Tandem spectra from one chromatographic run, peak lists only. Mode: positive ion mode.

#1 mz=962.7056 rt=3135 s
mz,intensity
311.368,18
383.072,24
620.733,20
662.660,17
689.771,17
826.702,36
877.628,18
923.705,25
927.760,35
930.560,27
934.849,19
944.992,100
953.972,28
962.708,74

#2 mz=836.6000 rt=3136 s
mz,intensity
183.995,39
651.549,100
776.618,5
777.574,15

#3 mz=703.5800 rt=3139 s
mz,intensity
184.028,100
339.273,12
340.267,14
364.250,54
365.266,48
647.440,5
685.595,30

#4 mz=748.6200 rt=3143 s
mz,intensity
184.026,100
185.013,21
186.001,7
364.248,56
385.290,20
606.604,7
607.579,51
730.527,12

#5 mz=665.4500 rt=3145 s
mz,intensity
439.200,5
440.203,17
441.205,13
495.263,14
496.265,75
497.268,100
552.327,35
553.330,86
608.389,8
609.392,37
665.455,10

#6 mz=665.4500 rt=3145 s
mz,intensity
552.342,5
553.324,12
608.456,23
609.373,100
610.093,5

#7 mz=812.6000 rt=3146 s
mz,intensity
184.000,67
184.948,6
627.566,100
628.515,5
752.564,16
753.557,11

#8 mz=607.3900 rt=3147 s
mz,intensity
495.288,10
551.324,100
551.959,6

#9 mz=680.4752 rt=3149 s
mz,intensity
568.444,9
623.453,20
624.456,100
662.522,15
663.463,7

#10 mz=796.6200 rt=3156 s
mz,intensity
184.013,96
655.585,100
736.587,12
737.560,19

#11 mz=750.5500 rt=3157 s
mz,intensity
184.033,7
359.266,9
361.269,17
364.251,100
365.245,5
387.295,44
390.264,70
392.306,36
609.571,16
707.528,6
732.557,32

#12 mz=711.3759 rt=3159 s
mz,intensity
319.379,22
337.291,100
339.977,21
655.507,16
693.753,15
694.371,64

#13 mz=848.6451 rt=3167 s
mz,intensity
183.998,100
549.499,4
663.606,7
707.611,37
747.501,5
788.578,8
789.549,6

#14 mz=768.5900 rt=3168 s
mz,intensity
184.020,20
627.562,100
709.535,12

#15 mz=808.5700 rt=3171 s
mz,intensity
183.986,60
392.266,6
393.289,8
416.326,4
616.641,5
625.526,5
628.625,100
630.649,11
646.617,40
667.605,13
749.531,30
790.658,6

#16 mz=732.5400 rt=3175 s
mz,intensity
183.997,100
340.263,5
364.220,10
365.237,16
366.226,9
368.294,6
392.274,12
393.267,19
394.276,12
591.540,14
714.564,12

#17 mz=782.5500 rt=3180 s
mz,intensity
183.990,20
390.282,5
392.254,7
393.267,10
394.256,5
599.492,6
641.566,100
723.509,33

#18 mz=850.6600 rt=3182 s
mz,intensity
183.974,100
184.930,6
551.584,5
577.473,8
651.533,16
709.597,9
791.512,5
850.663,24

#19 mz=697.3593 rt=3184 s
mz,intensity
305.287,20
323.296,100
339.956,25
573.583,6
585.516,9
623.444,4
641.500,92
679.512,23
680.333,83

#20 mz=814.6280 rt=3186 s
mz,intensity
183.993,100
184.982,7
629.557,24
795.682,5
796.695,10

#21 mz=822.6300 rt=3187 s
mz,intensity
184.020,77
526.353,5
681.617,100
763.595,18

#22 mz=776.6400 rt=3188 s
mz,intensity
184.014,100
185.028,23
186.010,7
385.250,17
390.255,6
392.281,44
733.549,6
758.568,9

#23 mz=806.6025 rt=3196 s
mz,intensity
184.021,8
361.259,16
392.285,19
415.300,9
446.364,100
665.624,25
788.634,16

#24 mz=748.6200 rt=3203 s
mz,intensity
184.011,100
184.991,4
364.252,17
385.255,7
607.570,12

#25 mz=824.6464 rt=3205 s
mz,intensity
184.012,100
184.951,5
625.527,6
639.580,6
683.628,54
764.543,7
765.579,12
824.638,8

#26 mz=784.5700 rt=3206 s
mz,intensity
183.982,100
184.980,4
601.580,5
603.580,6
642.630,6
643.599,39
724.542,17
725.509,34

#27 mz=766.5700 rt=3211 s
mz,intensity
184.029,45
378.273,7
406.319,14
526.369,6
625.555,100
707.532,16
748.599,5
749.527,4

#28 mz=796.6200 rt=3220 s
mz,intensity
183.982,55
655.572,45
736.581,6
737.547,100

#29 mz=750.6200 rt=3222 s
mz,intensity
184.011,100
184.999,32
185.987,12
359.332,7
361.249,16
364.229,90
365.240,6
387.283,47
390.259,68
392.269,28
609.545,13
707.544,4
732.531,30

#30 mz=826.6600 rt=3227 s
mz,intensity
184.022,74
185.005,9
627.551,100
685.623,6
767.546,7
808.717,4

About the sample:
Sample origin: Homo sapiens
MS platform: LTQ Orbitrap Velos
Preparation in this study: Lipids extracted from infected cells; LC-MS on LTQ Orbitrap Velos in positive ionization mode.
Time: 12 h post-infection
Material: cells
Method: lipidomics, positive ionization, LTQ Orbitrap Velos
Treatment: mock infection
Strain: 2B4
Dose: MOI 5
Title: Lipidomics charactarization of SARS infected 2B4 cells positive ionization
